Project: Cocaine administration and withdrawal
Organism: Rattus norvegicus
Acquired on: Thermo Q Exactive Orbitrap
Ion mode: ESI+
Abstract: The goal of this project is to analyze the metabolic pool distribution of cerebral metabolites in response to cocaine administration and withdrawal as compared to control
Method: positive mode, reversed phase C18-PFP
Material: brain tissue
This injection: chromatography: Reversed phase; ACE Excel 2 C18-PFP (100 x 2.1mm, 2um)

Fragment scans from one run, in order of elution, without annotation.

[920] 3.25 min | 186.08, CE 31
Ion m/z	Relative intensity
110.14	95
111.16	9
123.10	22
125.12	6
126.13	9
138.15	5
139.12	18
140.12	8
141.11	6
143.09	6
149.14	9
151.03	11
153.12	8
154.08	6
155.13	4
157.03	18
158.08	7
167.04	100
168.09	41
169.01	89
170.02	14

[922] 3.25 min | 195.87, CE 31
Ion m/z	Relative intensity
163.89	100
177.15	6

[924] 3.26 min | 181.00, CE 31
Ion m/z	Relative intensity
133.15	48
134.16	82
135.11	21
148.99	89
152.12	6
153.12	5
162.12	100
163.13	67
164.11	7

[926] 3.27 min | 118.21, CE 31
Ion m/z	Relative intensity
72.10	100

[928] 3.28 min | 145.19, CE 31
Ion m/z	Relative intensity
85.10	100
86.08	7
89.08	21
99.15	6
103.07	5
127.02	66

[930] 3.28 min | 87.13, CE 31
Ion m/z	Relative intensity
69.09	100

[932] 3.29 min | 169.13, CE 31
Ion m/z	Relative intensity
141.15	4
150.09	59
151.13	100

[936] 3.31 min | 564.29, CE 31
Ion m/z	Relative intensity
547.22	100

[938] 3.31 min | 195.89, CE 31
Ion m/z	Relative intensity
163.93	100
177.05	11
178.05	5

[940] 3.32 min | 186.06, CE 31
Ion m/z	Relative intensity
83.21	5
110.10	72
111.14	14
123.20	15
125.14	7
126.15	8
138.26	5
139.13	14
140.12	9
141.11	8
143.11	6
149.13	9
150.29	4
151.12	8
152.98	9
153.97	9
157.14	14
167.07	100
168.18	40
169.02	70
170.06	8

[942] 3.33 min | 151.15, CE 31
Ion m/z	Relative intensity
107.20	12
123.09	100
124.09	60
133.11	4

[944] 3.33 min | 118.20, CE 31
Ion m/z	Relative intensity
72.10	100

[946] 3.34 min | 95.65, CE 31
Ion m/z	Relative intensity
53.07	6
67.19	100
68.15	41
78.32	12
81.38	5

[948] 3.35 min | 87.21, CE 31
Ion m/z	Relative intensity
69.17	100

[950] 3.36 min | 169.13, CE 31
Ion m/z	Relative intensity
141.12	6
150.11	64
151.10	100

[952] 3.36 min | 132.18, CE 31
Ion m/z	Relative intensity
86.22	100

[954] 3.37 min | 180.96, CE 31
Ion m/z	Relative intensity
105.17	5
132.16	5
133.11	61
134.16	100
135.13	27
137.23	4
148.31	9
149.02	95
152.07	8
153.12	5
162.16	11
163.09	39
164.11	5

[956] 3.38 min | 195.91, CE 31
Ion m/z	Relative intensity
163.95	100

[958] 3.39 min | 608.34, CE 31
Ion m/z	Relative intensity
591.16	100

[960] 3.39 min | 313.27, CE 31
Ion m/z	Relative intensity
205.05	7
296.16	53
304.62	100

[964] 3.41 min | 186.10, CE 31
Ion m/z	Relative intensity
98.14	5
110.08	17
123.07	4
167.08	100
168.25	22
169.06	21
170.09	4

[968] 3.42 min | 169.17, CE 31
Ion m/z	Relative intensity
137.01	5
141.13	6
150.12	69
151.09	100

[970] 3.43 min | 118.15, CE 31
Ion m/z	Relative intensity
72.08	100

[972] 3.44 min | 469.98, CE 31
Ion m/z	Relative intensity
396.11	100
397.07	19
408.73	5
423.14	22
424.16	9
425.22	9
426.27	5
441.09	5
441.82	5
449.11	5
451.18	17
452.09	30
453.14	8

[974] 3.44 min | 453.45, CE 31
Ion m/z	Relative intensity
209.17	11
226.20	5
336.26	6
435.37	100
436.36	29

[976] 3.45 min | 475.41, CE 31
Ion m/z	Relative intensity
365.30	4
431.42	4
457.34	68
458.39	21
475.34	100

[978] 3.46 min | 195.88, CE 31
Ion m/z	Relative intensity
163.98	100
178.10	15

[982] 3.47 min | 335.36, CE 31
Ion m/z	Relative intensity
318.15	44
326.60	100

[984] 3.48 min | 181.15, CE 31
Ion m/z	Relative intensity
133.09	51
134.10	100
135.12	35
136.11	4

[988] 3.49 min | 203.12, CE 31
Ion m/z	Relative intensity
156.19	10
159.05	100
160.19	6
166.11	5
185.23	14

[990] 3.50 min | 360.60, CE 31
Ion m/z	Relative intensity
298.25	6
308.36	4
311.21	16
312.23	43
313.18	68
314.22	33
315.26	9
317.18	100
318.25	4
328.17	4
329.18	5
341.14	43
342.23	42
343.16	25
344.19	4

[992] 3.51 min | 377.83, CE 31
Ion m/z	Relative intensity
133.10	25
136.14	22
151.32	29
214.12	31
240.52	26
242.16	21
243.23	64
267.19	32
268.24	48
269.26	64
302.31	26
313.46	23
331.27	25
332.06	60
333.19	83
334.20	69
335.23	50
346.23	37
359.12	49
360.14	100
361.24	27
369.11	30

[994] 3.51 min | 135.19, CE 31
Ion m/z	Relative intensity
89.23	100
107.21	7
135.14	24

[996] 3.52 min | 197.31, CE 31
Ion m/z	Relative intensity
124.01	100
163.08	4
164.04	4
165.15	4
166.16	4
178.09	12
179.07	10
180.08	16

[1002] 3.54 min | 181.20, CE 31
Ion m/z	Relative intensity
132.35	4
133.16	58
134.16	100
135.10	26
148.95	14

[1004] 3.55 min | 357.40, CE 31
Ion m/z	Relative intensity
340.24	73
348.61	100

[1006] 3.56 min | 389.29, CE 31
Ion m/z	Relative intensity
312.36	13
313.22	100
314.24	18
324.32	7
325.25	46
326.27	13
343.24	17
344.20	4
370.36	11
371.28	79
372.28	22

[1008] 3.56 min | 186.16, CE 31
Ion m/z	Relative intensity
110.08	85
111.08	9
123.17	12
125.14	6
126.05	10
138.15	6
139.09	19
140.09	15
141.07	8
143.06	6
149.21	10
151.07	12
153.05	7
154.10	8
157.04	22
158.14	5
159.08	4
167.06	100
168.20	39
169.02	78
170.09	6

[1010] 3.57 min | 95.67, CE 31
Ion m/z	Relative intensity
64.00	16
67.19	100
68.04	33

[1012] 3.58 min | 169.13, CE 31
Ion m/z	Relative intensity
123.15	5
137.02	5
141.13	9
150.17	89
151.08	100

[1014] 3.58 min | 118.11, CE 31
Ion m/z	Relative intensity
72.11	100

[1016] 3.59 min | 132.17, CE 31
Ion m/z	Relative intensity
86.12	100

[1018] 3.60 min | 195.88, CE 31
Ion m/z	Relative intensity
163.24	13
163.95	100
177.09	7
178.09	9

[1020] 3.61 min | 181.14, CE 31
Ion m/z	Relative intensity
133.09	59
134.14	100
135.11	20
148.99	25
163.06	6

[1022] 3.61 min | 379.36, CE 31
Ion m/z	Relative intensity
362.18	69
370.67	100

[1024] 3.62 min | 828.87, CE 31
Ion m/z	Relative intensity
647.37	5
708.05	25
712.44	11
753.11	37
781.49	52
796.08	4
798.61	7
803.21	100
810.81	13
812.50	28

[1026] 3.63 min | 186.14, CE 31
Ion m/z	Relative intensity
110.11	79
111.20	5
123.09	15
124.11	5
125.08	6
126.10	7
138.23	6
139.10	15
140.18	9
141.16	6
143.08	7
149.14	8
151.22	8
153.09	8
154.04	7
157.10	22
158.11	7
167.07	100
168.26	41
169.05	67
170.07	6

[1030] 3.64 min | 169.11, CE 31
Ion m/z	Relative intensity
137.02	6
141.20	10
150.14	91
151.10	100

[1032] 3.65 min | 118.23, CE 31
Ion m/z	Relative intensity
72.08	100

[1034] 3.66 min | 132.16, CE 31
Ion m/z	Relative intensity
86.14	100

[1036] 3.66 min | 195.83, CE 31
Ion m/z	Relative intensity
163.91	100
177.11	6
178.08	8

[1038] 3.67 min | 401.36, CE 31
Ion m/z	Relative intensity
384.24	89
392.69	100

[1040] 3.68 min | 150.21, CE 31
Ion m/z	Relative intensity
107.17	56
108.11	5
120.97	8
122.15	22
123.21	100
130.11	12
131.09	62
132.11	87
133.06	28
150.19	17

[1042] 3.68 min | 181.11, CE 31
Ion m/z	Relative intensity
132.33	4
133.16	63
134.11	100
135.10	18
148.98	18
163.03	6

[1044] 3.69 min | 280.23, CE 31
Ion m/z	Relative intensity
207.22	6
219.19	5
234.21	100
235.25	17
236.23	7

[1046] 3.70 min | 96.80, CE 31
Ion m/z	Relative intensity
55.08	76
67.33	4
69.15	100
79.20	100

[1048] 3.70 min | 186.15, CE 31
Ion m/z	Relative intensity
83.11	7
110.07	88
111.10	11
123.11	11
126.17	8
129.12	5
139.17	18
140.11	15
141.09	46
142.12	43
143.14	12
149.12	10
151.15	8
153.05	9
154.01	6
155.07	5
157.01	21
158.10	7
167.07	100
168.19	40
169.02	78
170.03	5

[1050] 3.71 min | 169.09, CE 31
Ion m/z	Relative intensity
136.99	9
141.17	11
150.16	95
151.13	100

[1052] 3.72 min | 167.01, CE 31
Ion m/z	Relative intensity
107.11	6
120.15	40
121.11	17
123.11	10
125.18	5
134.93	100
138.13	13
139.16	13
148.01	5
149.08	61
150.16	50
152.85	5

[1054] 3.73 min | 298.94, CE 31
Ion m/z	Relative intensity
150.09	100
